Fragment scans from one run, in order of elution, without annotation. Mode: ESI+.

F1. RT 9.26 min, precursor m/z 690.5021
m/z                 relative abundance
=======================================
184.0731            100
549.4890            34
550.4887            20
690.5037            14
688.5798            13
687.4677            10
313.2826            9
269.2360            9
363.2740            8
169.1656            7
104.1040            7
549.5816            7
186.0771            6
417.3339            6
107.0821            6
375.3181            6
280.1104            6
211.1824            6
368.3381            6
149.1362            6
86.0941             6
171.1389            6
324.2201            6
351.3259            6
350.1606            6
227.2073            5
323.1830            5
211.2142            5

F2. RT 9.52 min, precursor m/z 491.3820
m/z                 relative abundance
=======================================
491.3794            100
182.0501            37
450.3369            34
98.9865             30
336.2547            28
489.3904            28
489.3461            27
449.3357            27
256.2711            25
132.9917            24
135.0860            24
244.2625            23
411.3619            23
123.1214            22
212.1688            22
166.1007            21
184.0740            21
213.0818            21
270.2744            21
217.1987            21
111.0388            21
163.1446            21
236.2120            21
342.9782            21
356.3966            21
383.7255            20
136.0372            20
373.2763            19

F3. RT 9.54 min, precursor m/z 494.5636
m/z                 relative abundance
=======================================
494.5680            100
293.2119            11
184.0711            10
335.3127            10
492.3824            9
246.7385            9
270.3103            8
476.4821            7
95.0879             7
209.1366            7
245.1891            7
254.2842            7
405.9852            7
374.3716            7
213.0151            7
451.3344            7
100.0772            7
492.5470            7
265.2845            6
441.8208            6
151.1189            6
249.1330            6
350.3729            6
257.2011            6
325.2806            6
492.4559            6
81.0661             6
122.0686            6

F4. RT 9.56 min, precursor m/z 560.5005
m/z                 relative abundance
=======================================
560.4998            100
184.0715            9
119.0890            6
558.9785            6
521.3547            5
369.3802            5
412.3820            5
515.3671            5
557.4662            5
166.0941            5
259.1555            5
262.2528            5
125.1336            5
149.0973            5
215.1117            5
249.0762            4
380.2129            4
171.1206            4
502.3947            4
447.3444            4
140.0494            4
265.2260            4
217.0783            4
409.3279            4
543.4843            4
152.1492            4
387.1044            4
264.2621            4

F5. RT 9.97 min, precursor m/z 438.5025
m/z                 relative abundance
=======================================
438.5040            100
436.3897            22
294.3146            20
340.3174            16
299.2762            16
241.2212            14
97.0656             13
101.0750            13
105.0432            11
106.0644            11
212.1138            11
118.0847            10
215.2578            10
226.2573            10
295.3193            10
436.2872            10
310.1278            10
366.3192            10
122.1103            9
205.1257            9
381.3306            9
97.0989             9
326.3392            9
169.0443            9
184.0701            9
327.0074            9
422.4666            9
191.1762            9

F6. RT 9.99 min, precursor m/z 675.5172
m/z                 relative abundance
=======================================
675.5184            100
378.2714            6
602.4381            6
601.5309            5
205.1030            5
239.2064            5
356.3555            5
280.2672            5
162.0979            5
155.1061            5
537.4860            5
96.0889             4
169.8905            4
400.2543            4
489.4039            4
630.3647            4
351.2630            4
398.2405            4
219.2043            4
235.1624            4
172.1209            4
194.1285            4
322.2442            4
165.1362            4
312.1441            4
387.2385            4
175.1462            4
176.1130            4

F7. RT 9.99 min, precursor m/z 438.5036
m/z                 relative abundance
=======================================
438.5030            100
436.3922            23
294.3130            20
298.2748            13
140.0685            11
391.3117            11
111.1143            11
138.1016            11
182.9901            11
124.1066            10
166.0647            10
378.3554            10
86.0979             9
107.0835            9
193.1935            9
391.2501            9
149.0976            9
169.1038            9
134.8367            9
223.1301            9
228.2696            9
91.0533             9
101.0960            9
405.3728            9
84.0791             9
141.0914            9
55.9873             9
149.0224            9

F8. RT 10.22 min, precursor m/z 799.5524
m/z                 relative abundance
=======================================
184.0738            100
796.5257            22
185.0741            16
737.4527            13
162.9565            13
740.4628            11
739.4692            10
799.5544            9
522.6044            8
797.5295            8
738.4465            7
782.6473            6
478.3323            6
123.1140            5
661.6050            5
613.4822            5
654.5564            5
797.6285            5
357.3203            5
612.5253            5
186.1008            5
91.8840             4
203.1461            4
261.2240            4
610.1514            4
782.5531            4
281.2429            4
557.4058            4

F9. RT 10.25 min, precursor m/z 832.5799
m/z                 relative abundance
=======================================
184.0738            100
832.5780            39
773.5033            20
649.5202            17
650.5193            15
185.0793            15
830.5645            11
187.1573            11
771.4931            10
647.5005            10
829.6713            10
146.9847            10
774.5153            9
625.5378            8
772.4968            8
673.6050            8
122.0577            8
86.0963             7
104.1041            7
227.2136            7
265.1649            7
734.5825            7
828.6403            7
168.0894            6
284.0017            6
347.2249            6
429.1198            6
601.5309            6

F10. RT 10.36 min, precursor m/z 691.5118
m/z                 relative abundance
=======================================
691.5093            100
184.0726            47
689.4976            45
349.3311            21
95.0897             21
177.1270            20
342.3040            19
173.1181            19
253.1489            17
241.0756            15
409.2569            15
189.1092            15
138.0895            14
343.3014            14
535.4196            14
116.0541            14
281.9768            13
568.3837            13
331.1969            13
609.4728            13
363.2773            13
509.4093            12
688.6564            12
242.1879            12
341.3103            12
497.3899            12
118.0888            12
549.5808            12

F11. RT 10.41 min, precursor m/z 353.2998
m/z                 relative abundance
=======================================
284.2929            100
184.0746            97
264.2664            68
125.1318            33
351.2709            29
230.1387            27
310.3210            26
217.1932            24
305.2712            24
108.0906            23
185.1019            22
179.1759            21
239.2344            21
91.0591             20
273.1617            20
195.1021            20
270.3206            20
144.0775            19
205.1574            19
350.4034            19
334.2404            18
149.1306            18
237.2309            18
157.1256            16
291.2654            16
336.3224            16
190.0924            16
351.2113            16

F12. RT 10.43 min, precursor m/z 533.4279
m/z                 relative abundance
=======================================
533.4323            100
378.2965            88
491.3823            73
492.3837            71
284.2909            63
112.0867            50
280.1146            42
217.9939            39
151.1046            37
123.1165            36
254.0839            36
409.2168            35
437.4164            34
81.0663             33
511.8417            33
433.2483            32
188.1570            31
356.9380            31
376.3751            31
478.5422            30
94.9641             29
98.0574             29
194.1676            28
487.4498            28
489.3740            28
516.5024            28
507.2693            27
221.1219            27

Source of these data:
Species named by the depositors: Homo sapiens
MS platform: maXis
Food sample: FF13
Material: fermented food
Dataset: CF Sputum vs. Food
Tags: sputum
